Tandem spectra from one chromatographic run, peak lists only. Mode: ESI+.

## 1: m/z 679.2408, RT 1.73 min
BEGIN PEAKS
(178.9986, 46)
(319.1555, 32)
(337.1024, 471)
(338.1055, 53)
(339.1022, 47)
(339.1297, 35)
(365.1360, 999)
(366.1385, 188)
(367.1371, 45)
(369.1800, 33)
(467.1838, 43)
(597.9655, 37)
(638.0527, 36)
END PEAKS

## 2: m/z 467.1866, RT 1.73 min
BEGIN PEAKS
(97.1014, 54)
(153.0198, 69)
(155.0894, 60)
(197.0105, 42)
(213.1068, 56)
(224.0942, 46)
(234.9319, 49)
(255.0111, 44)
(283.1585, 49)
(322.0767, 65)
(323.2093, 46)
(350.1979, 52)
(357.2040, 47)
(467.1916, 999)
END PEAKS

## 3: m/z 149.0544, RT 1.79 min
BEGIN PEAKS
(77.0358, 78)
(84.9517, 72)
(99.9130, 52)
(102.9696, 156)
(105.0322, 999)
(105.0589, 85)
(106.0366, 117)
(107.0849, 88)
(122.0181, 62)
(131.9993, 91)
(138.9678, 68)
(145.0185, 98)
END PEAKS

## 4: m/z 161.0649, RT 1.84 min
BEGIN PEAKS
(105.0329, 46)
(113.9609, 46)
(116.0018, 59)
(126.0360, 164)
(126.9697, 46)
(130.9910, 48)
(137.0941, 75)
(138.0428, 62)
(139.0531, 161)
(141.9542, 59)
(142.0959, 59)
(152.0690, 67)
(161.0658, 999)
END PEAKS

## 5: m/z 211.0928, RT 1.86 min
BEGIN PEAKS
(105.0331, 293)
(106.0345, 54)
(119.0857, 52)
(126.0926, 61)
(140.0545, 67)
(149.0596, 999)
(176.0340, 65)
(176.0856, 90)
(193.0527, 123)
(193.0863, 67)
(193.1568, 77)
(194.1165, 111)
(199.0824, 75)
(211.0942, 385)
END PEAKS

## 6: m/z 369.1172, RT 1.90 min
BEGIN PEAKS
(127.1473, 67)
(203.0560, 62)
(220.0575, 62)
(249.0323, 62)
(289.0635, 62)
(289.1560, 72)
(298.0899, 67)
(306.9015, 92)
(312.0887, 92)
(321.1227, 106)
(336.1276, 67)
(350.2029, 76)
(367.1446, 125)
(369.1135, 999)
END PEAKS

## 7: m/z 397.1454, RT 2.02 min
BEGIN PEAKS
(84.0547, 110)
(86.0952, 99)
(178.0425, 83)
(185.0295, 83)
(209.0771, 925)
(210.0848, 124)
(233.0795, 85)
(234.0891, 149)
(258.1175, 85)
(261.0586, 88)
(282.0860, 83)
(362.2489, 83)
(380.6599, 88)
(397.1458, 999)
END PEAKS

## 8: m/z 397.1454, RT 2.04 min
BEGIN PEAKS
(105.0308, 64)
(167.0719, 127)
(185.0869, 72)
(209.0783, 336)
(219.0577, 62)
(234.0856, 148)
(235.1074, 49)
(249.1133, 52)
(265.0833, 51)
(329.6773, 56)
(367.1691, 48)
(387.1486, 59)
(387.7380, 54)
(397.1469, 999)
END PEAKS

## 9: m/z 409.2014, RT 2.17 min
BEGIN PEAKS
(96.0883, 515)
(123.0452, 530)
(132.0676, 500)
(136.0883, 484)
(139.0842, 545)
(203.1062, 500)
(215.1422, 530)
(279.1330, 545)
(292.0960, 560)
(294.1350, 500)
(305.1460, 575)
(364.0269, 515)
(391.1916, 999)
(392.2048, 696)
END PEAKS

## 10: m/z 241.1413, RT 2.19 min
BEGIN PEAKS
(75.0038, 27)
(99.0447, 28)
(107.0920, 38)
(126.0540, 59)
(131.0882, 30)
(153.0888, 34)
(161.0097, 27)
(163.0746, 30)
(180.0976, 28)
(180.1485, 27)
(190.0170, 27)
(224.0909, 39)
(225.1460, 37)
(241.1420, 999)
END PEAKS

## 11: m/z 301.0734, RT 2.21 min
BEGIN PEAKS
(116.0690, 44)
(123.0234, 49)
(138.0998, 60)
(147.0685, 51)
(218.0719, 45)
(221.1513, 70)
(226.0268, 80)
(227.0959, 48)
(235.0384, 45)
(245.0843, 52)
(283.1040, 62)
(299.1482, 108)
(299.1986, 101)
(301.0715, 999)
END PEAKS

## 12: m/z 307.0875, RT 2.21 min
BEGIN PEAKS
(123.0780, 102)
(124.0908, 142)
(136.0426, 90)
(148.0541, 119)
(150.0795, 88)
(174.0491, 63)
(184.0098, 113)
(204.0425, 90)
(217.0835, 60)
(240.0998, 67)
(241.1073, 83)
(305.1520, 71)
(305.1975, 63)
(307.0837, 999)
END PEAKS

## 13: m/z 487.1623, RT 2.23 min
BEGIN PEAKS
(165.0596, 35)
(173.0772, 35)
(209.0765, 470)
(233.0856, 52)
(241.1422, 83)
(242.1407, 36)
(299.1472, 41)
(301.0405, 111)
(301.0731, 999)
(302.0764, 175)
(303.0786, 63)
(371.0869, 40)
(383.1561, 34)
(485.2112, 33)
END PEAKS

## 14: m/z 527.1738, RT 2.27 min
BEGIN PEAKS
(109.0324, 83)
(221.0793, 96)
(269.1056, 103)
(282.1395, 109)
(283.1494, 289)
(297.1245, 90)
(329.0808, 131)
(337.1064, 142)
(338.1140, 107)
(366.7226, 79)
(467.1473, 85)
(524.1856, 81)
(525.2507, 90)
(527.1719, 999)
END PEAKS

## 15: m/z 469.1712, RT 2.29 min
BEGIN PEAKS
(179.0680, 274)
(203.0565, 247)
(209.0822, 313)
(225.1283, 220)
(234.0912, 241)
(239.0406, 203)
(281.1349, 390)
(283.1473, 746)
(287.1656, 198)
(325.0577, 214)
(334.1483, 225)
(337.1093, 252)
(467.2174, 192)
(469.1756, 999)
END PEAKS

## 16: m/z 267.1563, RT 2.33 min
BEGIN PEAKS
(109.0925, 41)
(112.0853, 57)
(128.1037, 29)
(159.0796, 38)
(167.0750, 35)
(171.0835, 53)
(173.0974, 29)
(175.0717, 40)
(204.0782, 32)
(209.1161, 33)
(245.0648, 30)
(249.1103, 245)
(263.1479, 34)
(267.1542, 999)
END PEAKS

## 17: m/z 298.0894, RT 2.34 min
BEGIN PEAKS
(79.0548, 170)
(95.0478, 308)
(115.0647, 175)
(128.0435, 170)
(132.0882, 185)
(141.0667, 999)
(155.0351, 180)
(193.0470, 213)
(193.1391, 369)
(202.1065, 336)
(216.1194, 232)
(228.0685, 175)
(285.0595, 204)
(296.1175, 218)
END PEAKS

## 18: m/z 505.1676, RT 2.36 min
BEGIN PEAKS
(139.0381, 81)
(167.0682, 81)
(181.0489, 189)
(221.1261, 81)
(240.1447, 86)
(265.1123, 145)
(265.1527, 103)
(277.1288, 81)
(282.1367, 81)
(283.1495, 147)
(365.1437, 91)
(466.2886, 149)
(503.1960, 118)
(505.1688, 999)
END PEAKS

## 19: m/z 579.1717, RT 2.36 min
BEGIN PEAKS
(181.0465, 105)
(265.1390, 123)
(267.1595, 482)
(268.1596, 230)
(281.1332, 207)
(283.1494, 118)
(333.1030, 112)
(337.1070, 669)
(338.1080, 109)
(353.1543, 123)
(365.1343, 223)
(366.1206, 123)
(577.1785, 112)
(579.1649, 999)
END PEAKS

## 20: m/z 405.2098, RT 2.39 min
BEGIN PEAKS
(128.1169, 97)
(156.9789, 106)
(157.0121, 103)
(167.0699, 209)
(185.0825, 120)
(227.0926, 103)
(229.0832, 117)
(250.0798, 106)
(265.0592, 126)
(346.0963, 126)
(347.1663, 226)
(403.1124, 123)
(403.2628, 137)
(405.2104, 999)
END PEAKS

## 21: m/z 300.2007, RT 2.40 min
BEGIN PEAKS
(99.0423, 89)
(102.0918, 168)
(123.1160, 177)
(145.0496, 40)
(159.0649, 122)
(193.1385, 823)
(194.1435, 46)
(202.1073, 308)
(206.1512, 57)
(216.1216, 215)
(234.1827, 65)
(238.1760, 50)
(298.1670, 101)
(300.1994, 999)
END PEAKS

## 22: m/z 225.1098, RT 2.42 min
BEGIN PEAKS
(85.0643, 82)
(115.0766, 79)
(119.0866, 89)
(137.0992, 79)
(139.0818, 139)
(149.1336, 136)
(160.9951, 112)
(161.1335, 136)
(178.0826, 84)
(186.0426, 94)
(207.1389, 156)
(209.1510, 89)
(215.0854, 104)
(225.1089, 999)
END PEAKS

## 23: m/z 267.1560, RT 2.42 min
BEGIN PEAKS
(80.0778, 43)
(97.0657, 34)
(99.0434, 36)
(125.0984, 37)
(146.0680, 37)
(166.0570, 39)
(187.1076, 48)
(191.0922, 34)
(209.0768, 39)
(233.1223, 51)
(237.1468, 36)
(249.1466, 37)
(251.1234, 34)
(267.1567, 999)
END PEAKS

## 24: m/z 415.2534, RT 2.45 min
BEGIN PEAKS
(89.0586, 623)
(123.1184, 131)
(133.0853, 999)
(145.0464, 134)
(149.0576, 61)
(177.1140, 341)
(202.1048, 347)
(216.1239, 77)
(221.1328, 68)
(223.1298, 64)
(285.1347, 67)
(309.1911, 102)
(327.2033, 134)
(415.2563, 706)
END PEAKS

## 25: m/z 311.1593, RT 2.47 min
BEGIN PEAKS
(137.1207, 13)
(141.0668, 100)
(142.0701, 13)
(149.0553, 18)
(161.0602, 12)
(231.0490, 15)
(249.0670, 30)
(251.1246, 11)
(267.1712, 22)
(292.0986, 20)
(293.1350, 44)
(299.0869, 13)
(309.1443, 33)
(311.1594, 999)
END PEAKS

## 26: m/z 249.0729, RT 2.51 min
BEGIN PEAKS
(105.0788, 87)
(127.0348, 70)
(129.9934, 64)
(133.1000, 64)
(143.0115, 79)
(146.1126, 99)
(148.0489, 79)
(213.1556, 72)
(216.0892, 119)
(219.1356, 70)
(221.0908, 99)
(233.1892, 66)
(241.0861, 72)
(249.0751, 999)
END PEAKS

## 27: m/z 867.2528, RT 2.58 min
BEGIN PEAKS
(156.0100, 444)
(195.0992, 103)
(224.1284, 67)
(249.1146, 249)
(267.1188, 135)
(284.9704, 80)
(285.0211, 999)
(286.0249, 63)
(287.0190, 355)
(523.2063, 63)
(549.1631, 94)
(553.1838, 83)
(605.2166, 185)
(606.2224, 97)
END PEAKS

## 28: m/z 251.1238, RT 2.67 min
BEGIN PEAKS
(107.0840, 38)
(125.0512, 35)
(145.0493, 44)
(151.0425, 44)
(157.0732, 43)
(159.0490, 35)
(167.0765, 48)
(220.0697, 68)
(223.8345, 55)
(229.0312, 43)
(229.0896, 42)
(234.0456, 41)
(234.1239, 42)
(251.1270, 999)
END PEAKS

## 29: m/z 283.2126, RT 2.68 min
BEGIN PEAKS
(112.0865, 713)
(113.0899, 56)
(123.0406, 113)
(124.0497, 41)
(127.0681, 29)
(156.0123, 33)
(225.1105, 75)
(251.1338, 34)
(256.9465, 32)
(265.0899, 33)
(265.1444, 100)
(267.1562, 38)
(281.1390, 41)
(283.2128, 999)
END PEAKS

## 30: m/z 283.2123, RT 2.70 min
BEGIN PEAKS
(84.0850, 55)
(105.0723, 64)
(112.0871, 976)
(123.0413, 211)
(124.0472, 70)
(143.0840, 63)
(145.0460, 55)
(167.0676, 71)
(207.1060, 57)
(225.1110, 79)
(251.1247, 118)
(265.1407, 75)
(266.1467, 61)
(283.2101, 999)
END PEAKS

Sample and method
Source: Homo sapiens
Acquired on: maXis
Study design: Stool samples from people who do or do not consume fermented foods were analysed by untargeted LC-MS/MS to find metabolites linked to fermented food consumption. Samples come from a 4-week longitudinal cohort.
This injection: material: feces
Dataset: Danone fermentation study
Accession: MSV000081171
